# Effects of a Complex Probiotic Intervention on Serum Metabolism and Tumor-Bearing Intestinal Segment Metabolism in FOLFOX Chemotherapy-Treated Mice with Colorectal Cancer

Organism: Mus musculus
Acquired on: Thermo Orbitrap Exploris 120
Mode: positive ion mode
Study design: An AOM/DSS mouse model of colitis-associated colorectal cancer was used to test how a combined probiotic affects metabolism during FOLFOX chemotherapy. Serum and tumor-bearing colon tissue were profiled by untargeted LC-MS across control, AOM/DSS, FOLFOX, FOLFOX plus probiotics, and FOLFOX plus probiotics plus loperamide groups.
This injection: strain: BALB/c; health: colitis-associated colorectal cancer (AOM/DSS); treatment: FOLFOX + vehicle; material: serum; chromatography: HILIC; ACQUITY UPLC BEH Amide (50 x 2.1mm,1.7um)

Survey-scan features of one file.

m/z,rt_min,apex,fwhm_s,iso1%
282.013,2.94,6.5e4,4,-
202.108,2.94,6.4e4,4,-
176.983,2.94,6.2e4,5,-
177.007,2.94,6.0e4,6,-
158.154,2.94,6.0e4,6,-
105.074,2.95,1.9e6,4,8
104.066,2.95,3.9e5,4,-
104.074,2.95,3.8e5,4,-
453.285,2.95,2.3e5,3,-
104.075,2.95,2.2e5,4,-
420.016,2.95,1.4e5,3,-
202.039,2.95,1.3e5,2,-
184.045,2.95,9.3e4,6,-
225.207,2.95,9.0e4,19,-
142.086,2.95,8.5e4,17,-
182.032,2.95,8.0e4,6,-
435.979,2.95,6.6e4,3,-
148.097,2.96,7.4e5,4,-
169.058,2.96,6.2e5,3,-
145.134,2.96,4.6e5,4,-
318.059,2.96,3.2e5,6,-
245.099,2.96,2.4e5,3,-
169.986,2.96,2.0e5,4,-
74.060,2.96,1.4e5,37,-
74.024,2.96,1.1e5,3,-
332.956,2.96,7.0e4,3,-
256.129,2.96,5.8e4,3,-
170.096,2.96,4.8e4,4,-
129.066,2.97,9.1e5,3,-
147.076,2.97,6.1e5,3,-
262.165,2.97,5.1e5,4,-
227.103,2.97,4.0e5,10,-
216.054,2.97,3.3e5,3,-
184.090,2.97,3.0e5,5,18
200.023,2.97,3.0e5,8,-
196.023,2.97,2.9e5,6,-
130.050,2.97,2.3e5,4,-
119.084,2.97,2.0e5,3,-
497.319,2.97,1.8e5,4,-
185.960,2.97,1.6e5,4,-
228.098,2.97,1.6e5,5,-
234.027,2.97,1.5e5,4,-
200.077,2.97,1.5e5,3,-
180.978,2.97,1.3e5,5,-
337.142,2.97,1.1e5,2,-
228.196,2.97,1.0e5,4,-
141.005,2.97,1.0e5,7,-
146.081,2.97,9.8e4,6,-
241.093,2.97,8.8e4,4,-
302.063,2.97,8.6e4,4,-
257.081,2.97,8.2e4,3,-
288.253,2.97,6.5e4,4,-
309.138,2.97,6.5e4,3,-
216.030,2.97,6.1e4,4,-
86.060,2.97,5.8e4,6,-
184.003,2.97,5.6e4,4,-
375.098,2.98,5.8e5,6,15
102.091,2.98,4.9e5,6,-
446.136,2.98,3.2e5,6,-
162.112,2.98,2.8e5,3,-
144.138,2.98,2.3e5,6,-
402.098,2.98,2.1e5,6,-
144.102,2.98,1.8e5,3,-
304.061,2.98,1.5e5,5,-
473.135,2.98,9.1e4,5,-
175.985,2.98,8.1e4,6,-
126.990,2.98,7.4e4,5,-
80.049,2.98,7.2e4,4,-
133.079,2.98,6.0e4,6,-
143.995,2.98,5.0e4,5,-
120.102,2.99,2.1e6,4,-
318.191,2.99,1.7e6,2,-
282.067,2.99,6.6e5,2,-
244.111,2.99,6.1e5,2,-
98.071,2.99,2.1e5,19,-
380.256,2.99,2.1e5,18,-
180.102,2.99,1.5e5,2,-
197.140,2.99,1.4e5,6,-
281.090,2.99,1.2e5,6,-
530.293,3.01,3.0e6,3,-
267.110,3.01,1.3e6,3,12
568.249,3.01,1.2e6,2,-
241.155,3.01,1.2e6,3,-
182.081,3.01,3.8e5,4,-
382.272,3.01,1.5e5,19,-
279.110,3.02,1.3e6,3,9
201.934,3.02,5.2e5,5,-
85.028,3.02,5.0e5,3,-
226.084,3.02,4.8e5,5,-
226.105,3.02,3.7e5,3,-
145.050,3.02,3.2e5,3,-
350.896,3.02,3.2e5,6,-
527.865,3.02,2.0e5,3,-
179.982,3.02,1.7e5,4,-
257.993,3.02,1.7e5,3,-
195.881,3.02,1.7e5,7,-
249.964,3.02,1.5e5,5,-
162.900,3.02,1.5e5,8,-
259.958,3.02,1.4e5,4,-
257.900,3.02,1.3e5,4,-
